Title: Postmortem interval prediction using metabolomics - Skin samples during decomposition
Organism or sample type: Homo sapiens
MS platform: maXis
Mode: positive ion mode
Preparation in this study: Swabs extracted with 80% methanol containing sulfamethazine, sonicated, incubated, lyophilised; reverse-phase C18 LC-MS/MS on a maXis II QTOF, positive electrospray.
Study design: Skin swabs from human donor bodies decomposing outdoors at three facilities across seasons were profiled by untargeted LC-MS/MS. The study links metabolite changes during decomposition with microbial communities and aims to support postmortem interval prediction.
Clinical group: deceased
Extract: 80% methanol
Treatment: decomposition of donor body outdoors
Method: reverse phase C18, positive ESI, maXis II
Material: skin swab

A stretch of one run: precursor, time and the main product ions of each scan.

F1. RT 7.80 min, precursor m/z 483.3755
93.0545 = 7;
125.0761 = 10;
172.1100 = 9;
175.1518 = 9;
181.0758 = 7;
189.1135 = 24;
203.1361 = 7;
207.0973 = 7;
227.1076 = 8;
240.2440 = 8;
278.1457 = 7;
322.2418 = 7;
345.2553 = 8;
384.2447 = 7;
445.3735 = 10;
465.4016 = 10;
468.3107 = 7;
480.3698 = 8;
481.2656 = 11;
481.3292 = 22;
481.3720 = 33;
483.3723 = 100

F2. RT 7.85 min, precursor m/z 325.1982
95.0891 = 1;
146.9339 = 1;
157.1004 = 2;
163.1400 = 1;
179.9169 = 1;
195.1775 = 1;
197.0843 = 1;
213.0508 = 2;
219.2129 = 1;
221.1358 = 2;
248.2419 = 1;
265.2511 = 1;
269.1347 = 1;
280.1565 = 2;
283.2498 = 2;
295.2446 = 1;
307.1817 = 1;
308.0767 = 1;
309.7138 = 1;
323.1063 = 1;
323.2040 = 1;
325.1985 = 100

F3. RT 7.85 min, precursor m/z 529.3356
111.0460 = 14;
163.0607 = 17;
189.0942 = 15;
195.0373 = 22;
207.1313 = 15;
223.0627 = 25;
250.2209 = 18;
251.0507 = 100;
252.0602 = 14;
261.1105 = 17;
269.0666 = 67;
279.1228 = 16;
325.1274 = 75;
326.1239 = 25;
381.1657 = 33;
381.1904 = 29;
382.1739 = 21;
384.1937 = 15;
391.3082 = 17;
425.2555 = 18;
455.2560 = 17;
527.3868 = 18

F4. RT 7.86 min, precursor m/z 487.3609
85.0895 = 23;
107.0756 = 18;
128.0747 = 25;
151.0795 = 22;
161.1192 = 31;
187.1310 = 35;
189.1642 = 21;
211.1300 = 14;
233.1814 = 21;
235.7928 = 17;
325.1933 = 15;
371.0758 = 36;
404.9905 = 33;
443.3572 = 10;
445.2713 = 25;
469.3220 = 20;
472.2927 = 14;
484.3639 = 24;
484.3984 = 11;
485.2775 = 12;
485.3237 = 47;
485.3725 = 100

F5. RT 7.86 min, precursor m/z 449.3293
145.0882 = 47;
150.1017 = 44;
163.1149 = 45;
189.0190 = 43;
228.1621 = 49;
241.1154 = 34;
243.2177 = 36;
247.1600 = 43;
261.1072 = 64;
303.1756 = 41;
303.2305 = 73;
304.2309 = 94;
305.2433 = 51;
381.3044 = 44;
396.3286 = 47;
402.3415 = 40;
413.3289 = 38;
429.3199 = 39;
431.3619 = 37;
447.2646 = 38;
447.3097 = 45;
447.3593 = 100

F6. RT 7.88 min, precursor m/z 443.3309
111.0838 = 9;
119.0897 = 8;
121.1068 = 8;
134.1063 = 9;
143.1086 = 11;
153.1235 = 9;
175.0813 = 10;
186.0636 = 8;
191.1729 = 10;
205.1931 = 9;
215.1370 = 12;
231.1396 = 8;
233.1975 = 14;
246.2360 = 8;
281.1725 = 8;
315.0888 = 17;
317.2993 = 8;
425.3557 = 13;
425.3894 = 9;
441.3359 = 10;
441.3533 = 13;
443.3358 = 100

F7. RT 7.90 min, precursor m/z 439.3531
95.0842 = 18;
159.1077 = 14;
163.1431 = 14;
175.1371 = 17;
187.1490 = 17;
191.1730 = 20;
195.1545 = 14;
203.1841 = 14;
215.1789 = 14;
233.1133 = 13;
257.1886 = 13;
287.2097 = 13;
340.2823 = 15;
355.2512 = 16;
367.3048 = 14;
421.3508 = 47;
422.3590 = 16;
423.3383 = 14;
437.2620 = 27;
437.3228 = 15;
437.3525 = 23;
439.3474 = 100

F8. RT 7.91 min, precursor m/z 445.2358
95.0514 = 14;
121.0658 = 16;
144.1441 = 16;
149.1035 = 15;
191.1804 = 14;
205.1305 = 15;
229.1877 = 15;
230.1530 = 17;
233.0853 = 25;
235.2134 = 16;
241.1931 = 15;
270.2009 = 17;
287.2043 = 21;
317.9235 = 21;
327.2710 = 16;
367.3346 = 18;
407.3232 = 16;
409.3121 = 18;
425.3717 = 20;
427.3465 = 22;
443.3377 = 100;
445.2301 = 89

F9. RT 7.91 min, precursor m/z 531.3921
109.0669 = 10;
115.0320 = 11;
117.0869 = 11;
122.1104 = 12;
179.0625 = 13;
189.1687 = 12;
197.0469 = 12;
201.1303 = 10;
221.1755 = 10;
240.1267 = 13;
255.2214 = 11;
259.1639 = 10;
269.2319 = 14;
287.1240 = 13;
301.2198 = 11;
325.1425 = 15;
382.2115 = 14;
429.3462 = 10;
457.3906 = 12;
468.3644 = 17;
529.3508 = 20;
531.3906 = 100

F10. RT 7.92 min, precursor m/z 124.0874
123.0725 = 9;
123.0960 = 11;
123.2265 = 5;
124.0875 = 100;
124.2868 = 3

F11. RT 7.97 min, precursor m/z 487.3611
95.0771 = 36;
149.0665 = 38;
175.0962 = 58;
181.1244 = 41;
189.0950 = 39;
205.0738 = 49;
263.1867 = 40;
268.1806 = 40;
298.2567 = 33;
301.1250 = 26;
320.2315 = 28;
325.2385 = 19;
363.2576 = 33;
394.2546 = 20;
425.3099 = 26;
447.3094 = 20;
467.3243 = 53;
471.3669 = 41;
484.3451 = 22;
485.2997 = 24;
485.3411 = 55;
485.3774 = 100

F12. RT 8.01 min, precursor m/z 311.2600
163.1082 = 81;
184.1415 = 49;
193.1225 = 54;
196.1612 = 81;
250.1892 = 80;
253.1560 = 20;
256.2312 = 45;
271.2477 = 70;
275.2110 = 56;
291.2041 = 49;
309.1088 = 70;
309.2628 = 100

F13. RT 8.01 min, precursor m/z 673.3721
115.0700 = 6;
118.0909 = 7;
123.0843 = 5;
186.1102 = 7;
233.1795 = 8;
336.1274 = 5;
363.2245 = 7;
366.1512 = 5;
397.3619 = 5;
403.2207 = 5;
407.1973 = 24;
431.0587 = 5;
499.2443 = 5;
543.2468 = 5;
617.3023 = 8;
618.2556 = 7;
669.1445 = 5;
670.4740 = 6;
670.9351 = 8;
671.4479 = 13;
671.4854 = 6;
673.3642 = 100

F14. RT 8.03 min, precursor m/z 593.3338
99.0330 = 23;
127.0911 = 26;
133.0852 = 26;
152.1072 = 25;
235.1598 = 23;
236.2358 = 28;
275.1169 = 31;
277.3164 = 34;
291.2337 = 31;
328.2431 = 24;
341.2588 = 24;
399.2775 = 23;
399.3239 = 35;
405.8069 = 22;
412.3554 = 25;
429.3109 = 22;
437.2565 = 26;
537.2211 = 26;
591.3575 = 45;
591.3942 = 49;
591.4429 = 29;
593.3278 = 100

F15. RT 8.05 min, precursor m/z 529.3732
91.0552 = 56;
149.0519 = 53;
151.0848 = 59;
155.0894 = 73;
178.1621 = 43;
187.1494 = 88;
189.0644 = 62;
189.1709 = 100;
235.1394 = 62;
250.1831 = 44;
253.1451 = 47;
257.2137 = 44;
259.1353 = 55;
378.2090 = 63;
380.2742 = 50;
391.2270 = 58;
409.3633 = 61;
412.3200 = 71;
451.3577 = 70;
469.3041 = 61;
526.3470 = 49;
527.4074 = 63

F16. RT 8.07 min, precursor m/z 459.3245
123.1110 = 3;
153.0714 = 5;
153.0921 = 5;
161.1031 = 3;
161.1245 = 3;
169.1169 = 3;
205.1579 = 3;
206.2042 = 3;
207.1779 = 3;
217.1441 = 5;
227.1789 = 3;
262.1496 = 3;
268.2172 = 3;
297.2659 = 3;
351.2620 = 3;
353.2707 = 4;
399.3749 = 3;
402.2505 = 3;
427.3039 = 4;
457.3118 = 11;
457.3805 = 7;
459.3251 = 100

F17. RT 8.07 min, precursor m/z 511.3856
175.0931 = 55;
177.1143 = 94;
189.1606 = 100;
191.1793 = 65;
194.1206 = 55;
203.1686 = 78;
203.1862 = 53;
211.1333 = 45;
261.1951 = 49;
281.2150 = 48;
283.2478 = 82;
289.2088 = 48;
307.1576 = 55;
313.2422 = 53;
316.2593 = 50;
355.2693 = 67;
369.2463 = 52;
395.3177 = 48;
397.3168 = 64;
449.3543 = 73;
475.3801 = 46;
509.3681 = 72

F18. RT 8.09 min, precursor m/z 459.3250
130.1290 = 8;
135.1236 = 9;
137.0959 = 9;
153.0618 = 10;
173.1311 = 11;
175.1189 = 14;
191.1855 = 15;
243.2165 = 9;
246.1439 = 8;
283.2141 = 9;
286.0027 = 8;
289.2189 = 17;
318.2104 = 8;
333.2966 = 8;
411.3324 = 9;
411.3684 = 19;
423.3493 = 14;
439.3473 = 44;
441.3519 = 11;
457.2946 = 12;
457.3591 = 58;
459.3231 = 100

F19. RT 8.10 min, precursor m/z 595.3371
129.0685 = 7;
129.0906 = 8;
136.1116 = 5;
141.1485 = 7;
163.1453 = 7;
203.1441 = 5;
213.0958 = 9;
263.1862 = 5;
266.1569 = 7;
279.1175 = 6;
283.1412 = 6;
311.2914 = 8;
338.0795 = 5;
483.2392 = 6;
507.4199 = 6;
539.2918 = 9;
540.3120 = 5;
559.3639 = 7;
575.5150 = 5;
593.3824 = 6;
593.4394 = 8;
595.3447 = 100

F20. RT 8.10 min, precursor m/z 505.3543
117.0677 = 59;
177.1266 = 67;
195.0882 = 77;
199.1322 = 73;
215.1660 = 100;
223.1308 = 47;
287.1954 = 38;
333.3065 = 52;
347.0417 = 36;
377.1822 = 49;
401.2576 = 44;
417.3223 = 53;
443.3781 = 40;
461.3342 = 76;
462.1871 = 62;
463.3318 = 85;
464.3718 = 29;
467.3498 = 30;
471.3597 = 44;
481.3542 = 45;
488.2679 = 79;
503.3347 = 74

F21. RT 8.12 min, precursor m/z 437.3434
95.0472 = 13;
113.0920 = 11;
152.1172 = 13;
175.1389 = 26;
203.1889 = 12;
207.1228 = 12;
227.1509 = 15;
229.1964 = 11;
279.2627 = 10;
293.2199 = 11;
299.1819 = 9;
320.2617 = 9;
357.3521 = 16;
359.3567 = 11;
377.3233 = 13;
389.3299 = 9;
414.2914 = 10;
419.2964 = 9;
419.3765 = 13;
421.3541 = 10;
435.2978 = 18;
437.3449 = 100

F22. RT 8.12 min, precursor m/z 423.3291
107.0386 = 15;
111.0484 = 15;
161.1257 = 19;
165.1328 = 21;
180.9848 = 40;
181.1638 = 15;
182.9977 = 17;
203.1480 = 14;
203.1874 = 13;
211.1278 = 16;
237.0146 = 14;
238.0354 = 15;
242.2036 = 13;
257.2187 = 15;
274.2643 = 15;
292.2181 = 15;
321.1895 = 14;
403.3334 = 16;
405.2838 = 20;
421.3158 = 21;
421.3477 = 19;
423.3291 = 100

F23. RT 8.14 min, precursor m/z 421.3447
95.0498 = 31;
121.0961 = 37;
135.1122 = 30;
141.0490 = 34;
159.1209 = 40;
165.1341 = 33;
180.9796 = 64;
203.1676 = 54;
215.1780 = 31;
217.2006 = 36;
229.1959 = 38;
230.1948 = 33;
243.2159 = 100;
281.2137 = 33;
293.1145 = 47;
297.2221 = 42;
298.2322 = 38;
319.2178 = 42;
351.2838 = 39;
367.1408 = 31;
401.3597 = 34;
405.3710 = 43

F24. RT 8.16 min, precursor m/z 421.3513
87.0463 = 11;
95.0812 = 10;
107.0816 = 12;
109.0997 = 16;
121.0970 = 18;
153.0025 = 12;
177.1703 = 9;
185.1375 = 12;
190.1523 = 9;
229.1977 = 14;
239.1494 = 9;
255.2145 = 13;
263.2360 = 10;
293.1089 = 13;
309.2093 = 10;
311.2440 = 10;
325.1946 = 10;
337.2660 = 10;
367.1965 = 10;
379.2647 = 10;
419.3086 = 16;
421.3467 = 100

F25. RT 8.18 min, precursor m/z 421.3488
107.0844 = 67;
109.0902 = 64;
123.1125 = 57;
156.0912 = 48;
159.1193 = 58;
178.1440 = 39;
180.9924 = 100;
185.1365 = 62;
187.1560 = 51;
201.1501 = 65;
203.1788 = 63;
229.2010 = 46;
241.1957 = 61;
243.2061 = 45;
269.1840 = 46;
270.2404 = 60;
293.1224 = 53;
297.2490 = 50;
319.1983 = 68;
324.2804 = 91;
350.1365 = 48;
367.1324 = 61

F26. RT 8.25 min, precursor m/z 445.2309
95.0816 = 13;
97.1041 = 14;
99.0770 = 13;
124.1319 = 13;
137.0941 = 15;
137.1339 = 21;
175.0020 = 20;
175.1105 = 19;
189.1780 = 18;
248.2526 = 15;
283.2343 = 14;
288.2089 = 17;
298.2591 = 12;
309.2603 = 14;
343.1336 = 12;
409.3735 = 15;
427.3659 = 26;
428.3649 = 13;
443.1510 = 20;
443.2775 = 33;
443.3409 = 65;
445.2268 = 100

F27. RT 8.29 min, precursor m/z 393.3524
83.0904 = 100;
105.0717 = 55;
111.0827 = 58;
121.0965 = 52;
125.1344 = 45;
143.0873 = 46;
145.1035 = 38;
159.0767 = 57;
160.1004 = 38;
183.1182 = 45;
207.1389 = 40;
230.1374 = 48;
240.1914 = 38;
245.1263 = 45;
253.1924 = 99;
263.1172 = 37;
309.2444 = 58;
309.2669 = 65;
327.2846 = 40;
337.2523 = 38;
374.3329 = 46;
391.3036 = 39

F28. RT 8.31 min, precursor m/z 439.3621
95.0873 = 3;
121.1007 = 3;
133.0871 = 3;
149.1382 = 4;
152.0596 = 3;
161.1362 = 4;
173.1357 = 4;
187.1165 = 3;
193.1297 = 3;
231.1766 = 3;
231.2104 = 3;
233.1609 = 4;
233.1966 = 4;
234.1587 = 5;
236.9156 = 3;
259.1984 = 3;
262.1946 = 3;
288.2453 = 3;
421.3269 = 3;
422.3537 = 3;
437.3321 = 3;
439.3607 = 100

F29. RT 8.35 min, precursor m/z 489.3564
123.0787 = 18;
129.0550 = 9;
151.1056 = 8;
189.0748 = 8;
189.0956 = 12;
209.1129 = 17;
225.1586 = 12;
231.0990 = 21;
233.0331 = 4;
233.1116 = 100;
234.1223 = 25;
235.1278 = 6;
237.7730 = 4;
247.1740 = 9;
259.2339 = 12;
353.2616 = 7;
412.3406 = 12;
412.3672 = 9;
473.3538 = 9;
475.3207 = 6;
487.3200 = 27;
487.3722 = 27

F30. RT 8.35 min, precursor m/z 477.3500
135.0943 = 12;
143.1116 = 14;
145.1068 = 17;
167.0721 = 7;
172.0982 = 12;
189.1023 = 11;
193.0857 = 9;
195.1248 = 14;
199.1217 = 11;
223.1086 = 12;
225.1549 = 8;
239.1792 = 7;
245.1655 = 11;
280.1887 = 9;
295.1239 = 11;
375.3091 = 7;
442.3331 = 7;
443.3874 = 8;
445.3946 = 7;
463.3514 = 11;
475.3733 = 21;
477.3539 = 100

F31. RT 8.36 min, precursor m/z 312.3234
88.0785 = 10;
109.0614 = 11;
161.0541 = 7;
167.1541 = 8;
168.1946 = 12;
213.1850 = 6;
241.2102 = 16;
277.1491 = 8;
280.0810 = 5;
293.1471 = 7;
293.7351 = 3;
294.2113 = 4;
310.1978 = 6;
310.3109 = 7;
312.3247 = 100

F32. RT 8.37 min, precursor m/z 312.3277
105.0364 = 24;
147.1114 = 8;
147.9823 = 11;
149.0529 = 7;
161.1380 = 12;
183.1068 = 10;
205.1011 = 8;
225.1767 = 7;
254.1427 = 9;
271.1599 = 5;
275.1867 = 7;
277.1915 = 8;
293.1774 = 18;
293.2340 = 11;
295.2307 = 10;
312.3257 = 100

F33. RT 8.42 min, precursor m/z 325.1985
83.0831 = 3;
97.0954 = 6;
157.0972 = 8;
177.0417 = 6;
181.1603 = 6;
187.1468 = 5;
201.1190 = 4;
239.1425 = 5;
307.2039 = 5;
309.1663 = 5;
325.2009 = 100

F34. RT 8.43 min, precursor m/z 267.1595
115.0332 = 80;
142.0097 = 30;
169.1138 = 100;
191.1010 = 79;
249.1411 = 51

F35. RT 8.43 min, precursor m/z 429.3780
137.0646 = 17;
177.1308 = 24;
183.1138 = 20;
192.1868 = 33;
227.1794 = 18;
231.2155 = 15;
241.1960 = 21;
253.1641 = 16;
254.2520 = 26;
257.2382 = 22;
289.1818 = 16;
299.2341 = 17;
301.1923 = 23;
313.2942 = 23;
367.3528 = 18;
390.2986 = 18;
410.3749 = 17;
411.3797 = 26;
427.2982 = 16;
427.3325 = 67;
427.3564 = 47;
429.3756 = 100

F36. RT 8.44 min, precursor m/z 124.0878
89.2055 = 12;
124.0867 = 100

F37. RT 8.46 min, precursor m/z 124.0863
124.0892 = 100

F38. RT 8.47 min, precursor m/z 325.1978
191.1033 = 2;
194.1129 = 6;
265.1608 = 7;
269.1118 = 5;
279.2714 = 7;
306.1469 = 3;
325.1978 = 100

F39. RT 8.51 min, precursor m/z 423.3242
97.1057 = 42;
121.0978 = 37;
145.0994 = 33;
157.0947 = 33;
171.1185 = 36;
177.1134 = 48;
177.1451 = 38;
180.9884 = 100;
187.1472 = 52;
205.1619 = 36;
205.1962 = 44;
206.1510 = 41;
217.1884 = 31;
239.1552 = 36;
255.0365 = 32;
283.2326 = 32;
293.1203 = 43;
327.2738 = 34;
338.2659 = 32;
376.3568 = 33;
406.3928 = 48;
407.3534 = 31

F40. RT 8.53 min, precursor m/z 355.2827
258.9044 = 23;
322.1834 = 16;
336.2781 = 13;
355.2847 = 100

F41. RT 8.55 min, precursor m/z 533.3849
114.1160 = 7;
133.1039 = 9;
141.0935 = 9;
153.1251 = 8;
173.1402 = 8;
193.1065 = 11;
207.1298 = 6;
231.2112 = 6;
249.1015 = 8;
259.1928 = 8;
273.1571 = 7;
294.0710 = 7;
328.2620 = 7;
337.0721 = 5;
412.2381 = 5;
432.2577 = 8;
478.3590 = 7;
489.8024 = 5;
530.3965 = 8;
531.2863 = 7;
531.3667 = 28;
533.3796 = 100

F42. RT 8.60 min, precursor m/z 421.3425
159.1241 = 32;
161.1300 = 29;
173.1349 = 21;
175.1510 = 57;
180.9725 = 22;
180.9946 = 38;
185.1162 = 28;
186.1171 = 27;
190.0519 = 20;
191.1778 = 58;
193.1547 = 20;
203.1439 = 20;
203.1838 = 41;
217.1548 = 45;
217.1848 = 36;
218.2039 = 20;
237.0530 = 36;
272.2112 = 23;
273.2292 = 29;
283.2397 = 24;
311.1354 = 55;
421.3412 = 100

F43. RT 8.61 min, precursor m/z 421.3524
97.0666 = 22;
109.1073 = 17;
162.9713 = 21;
167.0881 = 15;
175.1037 = 25;
180.9875 = 81;
203.1684 = 19;
214.1775 = 18;
237.0540 = 25;
239.1259 = 26;
240.1213 = 18;
242.1950 = 22;
244.1806 = 21;
245.1837 = 15;
293.1044 = 26;
293.1330 = 16;
313.2459 = 16;
375.3647 = 32;
403.3521 = 28;
419.2254 = 17;
419.3849 = 24;
421.3557 = 100

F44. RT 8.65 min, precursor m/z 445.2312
109.1032 = 22;
111.0365 = 17;
122.1017 = 18;
125.1326 = 15;
127.1051 = 15;
135.1163 = 37;
161.1327 = 14;
189.0277 = 24;
189.1690 = 14;
201.1598 = 20;
205.1772 = 17;
277.2438 = 14;
277.2970 = 23;
320.3948 = 22;
389.1873 = 16;
411.3563 = 35;
427.3913 = 54;
429.3676 = 15;
443.2136 = 14;
443.3383 = 78;
443.3879 = 33;
445.2278 = 100

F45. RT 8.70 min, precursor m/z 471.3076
96.0709 = 13;
127.1038 = 13;
177.1600 = 15;
183.1753 = 9;
201.1586 = 13;
215.0990 = 18;
231.1289 = 14;
245.2277 = 9;
249.1180 = 11;
251.2455 = 17;
259.1897 = 8;
263.2275 = 13;
298.2048 = 16;
313.2965 = 9;
328.2272 = 10;
355.3244 = 13;
411.3300 = 14;
433.4126 = 16;
468.3279 = 10;
469.3450 = 34;
469.3808 = 29;
471.3063 = 100

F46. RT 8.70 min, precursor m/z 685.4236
115.0766 = 9;
117.0809 = 6;
164.0847 = 6;
173.1335 = 6;
175.1309 = 13;
185.0838 = 6;
222.1562 = 8;
231.1625 = 6;
233.1734 = 13;
290.1943 = 7;
293.1581 = 6;
297.1748 = 8;
308.0848 = 6;
309.2279 = 7;
389.1684 = 6;
412.3814 = 6;
424.2733 = 6;
443.3480 = 10;
665.4466 = 7;
683.4428 = 7;
683.5232 = 15;
685.4313 = 100

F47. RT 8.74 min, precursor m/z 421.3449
81.0207 = 26;
123.1217 = 23;
171.1151 = 29;
173.1331 = 22;
175.1335 = 23;
177.0727 = 30;
180.9895 = 100;
198.8989 = 21;
199.1042 = 31;
202.1304 = 18;
203.1382 = 24;
205.1314 = 21;
217.1346 = 29;
217.1647 = 35;
239.1504 = 65;
245.1728 = 19;
255.2014 = 18;
281.1949 = 18;
293.1208 = 28;
311.2316 = 21;
368.1819 = 19;
419.3348 = 40

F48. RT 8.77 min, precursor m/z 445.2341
123.1135 = 13;
148.1089 = 11;
165.0577 = 11;
169.0534 = 14;
175.1135 = 12;
190.1457 = 12;
199.1563 = 11;
205.1521 = 11;
205.1959 = 13;
230.2034 = 12;
259.0306 = 14;
301.2930 = 13;
303.2180 = 13;
315.0964 = 12;
333.0986 = 16;
337.0794 = 19;
352.2014 = 12;
407.4430 = 12;
427.3268 = 14;
429.3704 = 11;
443.3370 = 64;
445.2313 = 100

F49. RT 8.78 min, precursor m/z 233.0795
163.0950 = 9;
233.0804 = 100

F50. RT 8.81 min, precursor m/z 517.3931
127.0745 = 36;
161.0753 = 25;
169.1000 = 24;
171.1403 = 26;
176.1206 = 33;
201.2432 = 21;
231.1364 = 42;
233.1113 = 99;
235.1312 = 100;
261.1409 = 20;
262.1500 = 30;
281.1712 = 44;
284.2941 = 33;
337.0964 = 30;
381.3464 = 25;
405.2721 = 21;
415.2754 = 23;
481.3497 = 44;
498.8307 = 28;
515.3081 = 32;
515.3386 = 21;
515.4085 = 28

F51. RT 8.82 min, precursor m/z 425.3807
109.1065 = 24;
153.0011 = 26;
158.1230 = 26;
180.9888 = 100;
189.1751 = 22;
199.0117 = 39;
203.1796 = 27;
217.1967 = 25;
219.2098 = 30;
221.2386 = 28;
231.1390 = 21;
233.2014 = 25;
237.0263 = 21;
237.0540 = 62;
256.9222 = 26;
293.1041 = 28;
311.1304 = 34;
341.2534 = 22;
349.1906 = 36;
423.2414 = 22;
423.3080 = 28;
425.3859 = 57

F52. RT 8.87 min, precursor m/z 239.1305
95.0774 = 7;
105.0244 = 5;
105.0321 = 8;
117.0723 = 5;
117.0976 = 10;
140.1115 = 7;
151.0726 = 8;
163.0759 = 100;
163.1006 = 6;
164.0838 = 6;
179.1522 = 7;
195.1343 = 13;
221.0757 = 8;
221.1513 = 3

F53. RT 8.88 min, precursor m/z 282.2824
100.0782 = 57;
111.1193 = 95;
121.1077 = 86;
124.0867 = 95;
125.0951 = 79;
139.0983 = 78;
143.1038 = 100;
163.1432 = 97;
174.9791 = 29;
179.1356 = 78;
225.0693 = 67;
241.0786 = 79;
263.2051 = 89;
264.1964 = 71;
278.8076 = 56

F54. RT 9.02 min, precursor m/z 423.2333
97.0990 = 16;
105.0750 = 19;
161.1380 = 20;
173.0947 = 18;
180.9823 = 100;
191.1780 = 37;
198.9873 = 23;
215.1682 = 22;
237.0508 = 31;
238.0448 = 19;
245.1920 = 28;
293.0767 = 21;
293.1286 = 30;
308.1498 = 17;
311.1230 = 35;
312.1242 = 23;
349.1896 = 27;
367.1429 = 22;
367.1873 = 46;
407.3362 = 22;
407.3736 = 32;
421.3624 = 41

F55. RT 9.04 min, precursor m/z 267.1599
106.0772 = 60;
139.1176 = 77;
251.2355 = 100

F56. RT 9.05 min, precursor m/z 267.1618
177.2188 = 4;
209.0814 = 18;
211.1807 = 9;
248.1539 = 8;
267.1589 = 100

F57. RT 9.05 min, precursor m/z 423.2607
107.0871 = 13;
109.1051 = 9;
134.9916 = 10;
162.9825 = 16;
168.1439 = 12;
175.1522 = 27;
180.9872 = 100;
205.1923 = 10;
217.2112 = 9;
243.1896 = 8;
257.2271 = 13;
262.1837 = 14;
293.1065 = 16;
311.1134 = 12;
329.2744 = 8;
339.2585 = 10;
349.1907 = 18;
351.3127 = 10;
365.0889 = 10;
368.1870 = 10;
408.3645 = 8;
421.3741 = 10

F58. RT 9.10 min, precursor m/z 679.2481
151.1155 = 5;
167.1012 = 10;
184.1667 = 5;
261.1081 = 6;
277.1899 = 5;
337.1035 = 60;
337.2746 = 4;
338.1087 = 12;
339.1042 = 6;
365.0341 = 7;
365.0606 = 6;
365.1364 = 100;
366.1351 = 18;
367.1232 = 5;
376.4087 = 5;
409.2977 = 4;
483.3591 = 4;
630.5347 = 4;
675.4932 = 4;
676.4601 = 5;
677.4738 = 5;
677.5178 = 6

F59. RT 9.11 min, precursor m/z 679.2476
105.0344 = 4;
117.0894 = 4;
119.0866 = 6;
187.1325 = 6;
241.2171 = 4;
243.0918 = 4;
243.1393 = 4;
265.1346 = 4;
299.0695 = 4;
323.2763 = 4;
337.1070 = 37;
338.1083 = 10;
347.2243 = 5;
350.2541 = 4;
365.0917 = 12;
365.1340 = 100;
366.1417 = 17;
395.2581 = 4;
411.2034 = 6;
644.4309 = 4;
663.5153 = 4;
677.5325 = 9

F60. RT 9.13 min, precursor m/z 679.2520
95.0484 = 6;
173.1179 = 6;
189.1650 = 6;
195.1354 = 5;
199.1648 = 5;
243.1820 = 4;
244.8966 = 5;
247.1316 = 4;
265.1086 = 4;
337.1035 = 57;
338.0871 = 7;
338.1255 = 5;
365.0559 = 6;
365.1341 = 100;
366.1485 = 18;
367.1463 = 6;
625.4777 = 7;
644.3756 = 4;
676.5001 = 7;
676.5473 = 5;
677.4900 = 5;
677.5436 = 6

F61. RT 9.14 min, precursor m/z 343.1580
85.0815 = 3;
105.0306 = 6;
106.0345 = 13;
163.0747 = 100;
164.0818 = 15;
171.8719 = 3;
223.1275 = 7;
229.1623 = 10;
255.0907 = 5;
256.0392 = 10;
265.7218 = 3;
281.1422 = 9;
289.1364 = 7;
302.0519 = 3;
341.1346 = 9;
341.1838 = 6;
341.2275 = 6;
341.2638 = 10

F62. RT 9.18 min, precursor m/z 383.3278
147.1195 = 12;
162.1015 = 14;
165.1583 = 12;
175.1046 = 13;
189.1067 = 12;
203.1847 = 4;
243.2179 = 12;
247.2534 = 16;
255.2102 = 12;
257.2164 = 8;
341.3409 = 12;
365.3044 = 17;
367.3249 = 11;
381.3293 = 18;
383.3334 = 100

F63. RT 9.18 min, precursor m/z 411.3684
107.0904 = 15;
119.0809 = 11;
155.1068 = 14;
175.1302 = 14;
176.1096 = 14;
209.9115 = 5;
227.1667 = 14;
245.0352 = 12;
254.2030 = 9;
256.7687 = 6;
293.2526 = 11;
299.1689 = 15;
299.2728 = 10;
323.2817 = 10;
327.2966 = 11;
353.3210 = 11;
409.3523 = 13;
409.4060 = 12;
411.3625 = 100
